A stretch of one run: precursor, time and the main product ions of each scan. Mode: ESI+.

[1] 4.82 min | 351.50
122.18 (7), 150.20 (23), 182.26 (10), 260.35 (7), 274.38 (9), 291.42 (15), 292.41 (8), 301.42 (8), 302.40 (21), 319.45 (23), 320.43 (12), 333.47 (21), 334.46 (21), 351.50 (100), 351.54 (63), 351.58 (12)

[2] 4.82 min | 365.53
119.13 (7), 287.42 (4), 301.42 (4), 305.45 (4), 315.45 (9), 324.47 (4), 333.44 (9), 333.47 (44), 334.46 (4), 334.48 (6), 347.47 (7), 347.50 (11), 348.49 (6), 349.49 (5), 365.50 (16), 365.53 (100), 365.57 (26)

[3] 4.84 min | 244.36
70.13 (22), 71.14 (9), 86.18 (29), 87.19 (14), 93.16 (7), 99.14 (8), 130.21 (62), 131.22 (56), 166.29 (7), 177.23 (4), 184.32 (7), 226.31 (9), 244.34 (16), 244.36 (10), 244.37 (34), 244.41 (100), 244.43 (9)

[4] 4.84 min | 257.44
69.14 (3), 70.13 (3), 84.13 (2), 86.18 (3), 100.21 (100), 130.22 (15), 197.32 (2), 257.44 (10)

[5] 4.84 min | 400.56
173.54 (39), 239.39 (54), 261.37 (27), 307.39 (38), 307.42 (26), 321.42 (50), 321.45 (37), 331.45 (30), 335.41 (31), 335.44 (30), 339.44 (56), 349.44 (41), 349.47 (58), 353.44 (36), 367.47 (100), 367.50 (80), 385.49 (46), 385.53 (38)

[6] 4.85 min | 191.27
91.14 (2), 106.07 (6), 131.22 (3), 145.25 (2), 147.20 (100), 150.10 (2), 150.28 (8), 173.28 (39), 173.54 (2), 191.27 (75), 191.31 (37), 191.34 (12), 191.35 (3)

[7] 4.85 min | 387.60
129.22 (3), 137.20 (2), 244.35 (3), 258.38 (1), 285.43 (34), 286.43 (4), 312.48 (2), 313.49 (3), 335.45 (1), 341.51 (2), 353.47 (2), 371.50 (2), 372.56 (11), 373.56 (2), 387.54 (2), 387.60 (100)

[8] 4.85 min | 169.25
55.07 (12), 67.12 (12), 69.10 (38), 81.15 (39), 83.13 (11), 85.15 (13), 95.14 (12), 95.18 (49), 99.18 (19), 109.17 (74), 111.15 (89), 123.20 (79), 127.20 (52), 141.23 (100), 151.23 (22), 169.24 (23), 169.25 (87), 169.34 (11)

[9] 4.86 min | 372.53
70.13 (4), 87.13 (5), 101.16 (21), 103.14 (26), 130.22 (14), 147.21 (5), 215.35 (4), 291.41 (5), 319.43 (6), 337.43 (6), 337.46 (9), 341.60 (5), 355.49 (4), 372.53 (5), 372.55 (8), 372.59 (12), 372.64 (100)

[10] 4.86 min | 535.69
116.19 (19), 126.18 (16), 138.19 (58), 144.21 (24), 168.23 (16), 173.54 (30), 176.27 (100), 186.26 (19), 299.36 (10), 301.44 (26), 319.47 (32), 329.46 (26), 483.63 (9), 504.66 (9), 504.72 (15), 518.69 (17), 535.73 (13), 535.76 (17)

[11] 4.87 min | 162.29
66.29 (1), 69.95 (1), 88.13 (1), 100.21 (2), 102.16 (3), 107.18 (1), 132.21 (3), 146.24 (4), 147.25 (17), 162.22 (2), 162.25 (7), 162.27 (23), 162.29 (100)

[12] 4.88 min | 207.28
85.04 (9), 89.15 (9), 119.20 (9), 120.20 (14), 147.23 (10), 148.19 (17), 165.23 (100), 166.25 (13), 173.54 (13), 189.29 (19), 189.33 (13), 193.25 (50), 207.25 (14), 207.28 (49), 207.31 (16), 207.32 (28), 207.34 (10), 207.35 (51)

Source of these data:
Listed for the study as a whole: Synechococcus, environmental samples
MS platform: Orbitrap ID-X
Preparation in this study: Solid-phase extraction (PPL) of marine DOM and algal extracts; LC-MS/MS on Orbitrap ID-X, positive mode, data-dependent MS2.
Extract: PPL solid-phase extraction
Method: Orbitrap ID-X, positive mode, MS2
Data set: DOM Interlab-LCMS 2021 - lab13
Tags: DOM, Interlab study
